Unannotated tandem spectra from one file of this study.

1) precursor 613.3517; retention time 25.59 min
1) (248.1226 100)
2) (613.3519 88)
3) (220.1057 76)
4) (345.1958 69)
5) (249.1358 62)
6) (144.0822 60)
7) (158.0965 56)
8) (457.2747 49)
9) (426.4412 45)
10) (556.2817 35)

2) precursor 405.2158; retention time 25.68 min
1) (405.2154 100)

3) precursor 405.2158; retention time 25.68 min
1) (405.2158 100)
2) (194.0951 15)
3) (168.0800 11)
4) (264.1641 9)
5) (195.0970 8)
6) (291.1418 8)
7) (231.0953 7)
8) (381.1857 7)
9) (292.1504 6)
10) (158.0930 6)

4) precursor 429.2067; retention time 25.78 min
1) (429.2064 100)
2) (427.1936 1)

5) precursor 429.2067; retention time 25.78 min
1) (298.1338 100)
2) (286.1309 84)
3) (429.2063 79)
4) (144.0794 70)
5) (299.1397 39)
6) (271.1095 36)
7) (283.1078 22)
8) (287.1332 21)
9) (414.1863 18)
10) (285.1298 18)

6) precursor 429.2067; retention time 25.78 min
1) (298.1353 100)
2) (411.1606 45)
3) (157.0791 38)
4) (145.0840 28)
5) (257.1060 28)
6) (249.1117 27)
7) (274.1275 26)
8) (144.0815 25)
9) (255.0798 24)
10) (270.0982 22)

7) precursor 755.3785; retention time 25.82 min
1) (755.3793 100)

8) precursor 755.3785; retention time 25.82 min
1) (755.3762 100)
2) (240.1301 7)
3) (558.2469 7)
4) (496.2242 5)
5) (464.2471 5)
6) (445.2104 4)
7) (653.2958 4)
8) (170.0930 4)
9) (649.2603 3)
10) (511.2337 3)

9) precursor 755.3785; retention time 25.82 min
1) (755.3830 100)
2) (124.1072 37)
3) (459.2150 36)
4) (309.1518 30)
5) (631.8484 27)
6) (480.2560 24)
7) (260.1057 21)
8) (151.0497 21)
9) (290.1220 20)
10) (289.1280 18)

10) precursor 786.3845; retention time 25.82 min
1) (786.3851 100)

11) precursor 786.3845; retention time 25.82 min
1) (754.3557 100)
2) (755.3541 47)
3) (786.3873 43)
4) (124.1103 19)
5) (237.1200 7)
6) (756.3582 7)
7) (757.3685 7)
8) (711.3003 7)
9) (158.0914 7)
10) (278.1044 6)

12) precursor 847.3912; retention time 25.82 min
1) (847.3907 100)

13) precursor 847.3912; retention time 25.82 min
1) (207.0979 100)
2) (409.1713 90)
3) (381.1803 82)
4) (407.1915 78)
5) (458.2231 73)
6) (408.1941 71)
7) (266.1207 66)
8) (426.2117 54)
9) (354.1098 49)
10) (447.1927 49)

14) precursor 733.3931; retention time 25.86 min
1) (733.3939 100)

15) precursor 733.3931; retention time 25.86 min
1) (124.1117 100)
2) (365.2098 24)
3) (733.3873 20)
4) (643.3629 19)
5) (629.3848 19)
6) (125.1143 16)
7) (644.3622 12)
8) (601.3073 10)
9) (657.3781 10)
10) (716.3669 10)

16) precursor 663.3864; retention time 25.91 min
1) (663.3882 100)

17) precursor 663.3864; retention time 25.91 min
1) (136.1172 100)
2) (381.2011 87)
3) (158.0945 86)
4) (627.3691 73)
5) (108.9173 69)
6) (109.1030 68)
7) (376.2611 58)
8) (249.1402 57)
9) (308.1763 53)
10) (228.0929 44)

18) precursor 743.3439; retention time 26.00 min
1) (743.3435 100)
2) (742.3386 8)

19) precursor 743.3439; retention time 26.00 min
1) (433.1791 100)
2) (434.1749 33)
3) (282.1296 24)
4) (363.1703 21)
5) (725.3247 21)
6) (119.0810 19)
7) (190.0905 19)
8) (179.0692 16)
9) (393.1720 15)
10) (274.0951 14)

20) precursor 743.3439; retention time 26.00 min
1) (407.2030 100)
2) (433.1675 81)
3) (124.1122 80)
4) (183.1048 72)
5) (405.1707 66)
6) (222.1216 54)
7) (379.1956 53)
8) (160.1061 50)
9) (214.0882 49)
10) (729.4052 46)

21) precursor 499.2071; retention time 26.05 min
1) (499.2069 100)

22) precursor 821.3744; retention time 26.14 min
1) (821.3736 100)

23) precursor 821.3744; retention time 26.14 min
1) (363.1691 100)
2) (143.0864 61)
3) (805.3602 51)
4) (367.1551 40)
5) (305.1263 38)
6) (132.0813 37)
7) (125.1189 32)
8) (371.2149 31)
9) (505.2304 30)
10) (106.0685 28)

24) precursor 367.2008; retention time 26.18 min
1) (367.2008 100)
2) (365.1951 2)

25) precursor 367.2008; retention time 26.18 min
1) (307.1831 100)
2) (308.1819 89)
3) (136.1117 85)
4) (279.1856 69)
5) (367.1987 52)
6) (335.1743 35)
7) (196.1100 35)
8) (173.0849 33)
9) (239.1630 31)
10) (194.0894 29)

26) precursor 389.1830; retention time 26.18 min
1) (389.1828 100)

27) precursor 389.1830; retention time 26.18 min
1) (389.1787 100)
2) (218.0873 78)
3) (149.0190 38)
4) (255.9788 32)
5) (267.1848 21)
6) (221.1044 19)
7) (107.0984 15)
8) (234.0859 10)

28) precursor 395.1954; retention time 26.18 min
1) (395.1955 100)

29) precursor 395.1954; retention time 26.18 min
1) (395.1996 100)
2) (136.1130 85)
3) (351.1738 54)
4) (309.1603 50)
5) (107.0462 49)
6) (247.0911 49)
7) (323.1768 47)
8) (158.0574 45)
9) (379.1619 45)
10) (189.0645 39)

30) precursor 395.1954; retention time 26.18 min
1) (283.1398 100)
2) (130.0648 86)
3) (284.1464 62)
4) (363.1677 58)
5) (127.0515 54)
6) (121.0873 51)
7) (322.1672 50)
8) (278.1532 48)
9) (255.1133 41)
10) (143.0714 39)
